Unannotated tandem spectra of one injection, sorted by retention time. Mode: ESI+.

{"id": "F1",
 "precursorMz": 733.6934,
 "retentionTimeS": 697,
 "x": [175.1450,184.0730,185.0771,187.1475,203.1810,259.2421,287.2749,301.2886,347.3298,365.3508,367.3365,369.3518,445.4015,457.4023,471.4186,525.4644,567.5078,579.5171,592.5312,593.5285,621.5729,733.6850],
 "intensity": [1,9,1,1,1,1,1,2,1,1,6,12,4,1,1,1,1,2,1,1,1,100]}

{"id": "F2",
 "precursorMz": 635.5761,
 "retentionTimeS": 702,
 "x": [133.0855,135.1154,159.1206,189.1672,203.1740,215.1851,292.2376,327.2791,337.2897,471.4245,492.2899,618.4329,618.4735,635.5773],
 "intensity": [1,1,1,2,1,1,1,2,2,2,1,11,3,100]}

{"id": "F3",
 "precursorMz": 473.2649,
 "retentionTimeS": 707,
 "x": [59.0624,88.1130,89.1168,301.1268,301.1506,378.9254,413.2641,414.2795,415.2582,415.2784,456.2339,473.2659],
 "intensity": [11,7,1,1,3,6,18,1,2,2,2,100]}

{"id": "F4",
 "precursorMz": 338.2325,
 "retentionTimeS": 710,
 "x": [59.0617,60.0648,60.0828,83.0829,88.1136,97.0561,149.0229,205.0830,205.1972,209.1260,254.1885,255.1325,278.1827,279.0909,279.1575,296.1549,296.1986,296.2132,303.3076,321.2014,338.2326],
 "intensity": [100,13,61,12,11,7,33,7,10,5,16,21,11,3,25,12,6,6,9,9,91]}

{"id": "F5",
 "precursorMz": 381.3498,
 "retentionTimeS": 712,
 "x": [60.0834,102.1277,103.1313,149.0197,280.0863,299.2680,381.3549],
 "intensity": [3,100,42,3,2,5,28]}

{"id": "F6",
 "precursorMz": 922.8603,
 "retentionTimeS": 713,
 "x": [367.3356,369.3566,621.5625,623.5745,649.5905,651.6164,922.8578],
 "intensity": [4,2,6,100,54,2,89]}

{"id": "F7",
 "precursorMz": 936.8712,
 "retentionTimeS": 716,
 "x": [367.3347,369.3522,637.5932,649.5930,663.6296,919.8597],
 "intensity": [4,4,90,100,8,3]}

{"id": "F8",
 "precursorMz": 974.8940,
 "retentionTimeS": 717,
 "x": [365.3183,367.3355,369.3515,589.5169,595.5380,605.5444,621.5514,623.5802,632.5673,633.5739,647.5777,649.5945,651.6088,673.5921,675.6058,677.6238,701.6251,703.6749,974.8970],
 "intensity": [1,1,4,1,1,1,1,13,1,1,7,14,8,1,42,1,13,1,100]}

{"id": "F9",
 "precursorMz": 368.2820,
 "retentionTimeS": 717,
 "x": [81.0725,88.1129,89.1164,90.1164,102.0870,102.1259,133.1007,147.1088,199.9731,323.3115,351.2405],
 "intensity": [2,100,52,4,2,4,3,3,2,7,5]}

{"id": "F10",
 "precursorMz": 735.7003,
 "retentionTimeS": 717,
 "x": [133.1024,147.1166,149.1313,161.1311,184.0723,215.1779,259.2435,293.2928,301.2970,327.3086,349.3493,367.3526,369.3522,447.3994,447.4268,459.4143,569.5358,595.5539,609.5643,623.5778,733.3556,735.6987],
 "intensity": [1,1,1,1,3,1,1,1,1,1,1,3,24,1,5,2,1,2,1,1,1,100]}

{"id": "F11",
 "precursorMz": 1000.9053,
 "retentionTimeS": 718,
 "x": [369.3498,621.5593,623.5789,649.5942,673.5939,675.6136,677.6289,701.6210,1000.9055],
 "intensity": [1,2,7,13,5,2,5,62,100]}

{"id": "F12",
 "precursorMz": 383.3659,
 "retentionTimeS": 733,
 "x": [81.0719,95.0865,121.1017,123.1174,133.1009,135.1175,147.1168,149.1319,161.1338,163.1486,175.1474,189.1619,203.1793,217.1974,229.1936,257.2247,259.2427,287.2747,301.1414,301.2888,313.2902,383.3661],
 "intensity": [2,1,1,1,1,2,1,2,2,2,2,3,1,1,2,2,1,3,57,10,6,100]}

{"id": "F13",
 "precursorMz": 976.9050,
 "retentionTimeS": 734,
 "x": [367.3354,621.5606,623.5756,649.5909,651.6061,677.6217,703.6411,976.9062],
 "intensity": [2,6,3,75,4,45,2,100]}

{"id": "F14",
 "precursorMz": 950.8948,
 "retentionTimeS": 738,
 "x": [367.3368,369.3527,603.5357,623.5768,627.5370,649.5935,651.6074,677.6264,933.8142,950.8916],
 "intensity": [3,2,1,17,2,64,71,4,2,100]}

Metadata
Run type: pooled QC
Method: positive mode QTOF lipidomics
Study: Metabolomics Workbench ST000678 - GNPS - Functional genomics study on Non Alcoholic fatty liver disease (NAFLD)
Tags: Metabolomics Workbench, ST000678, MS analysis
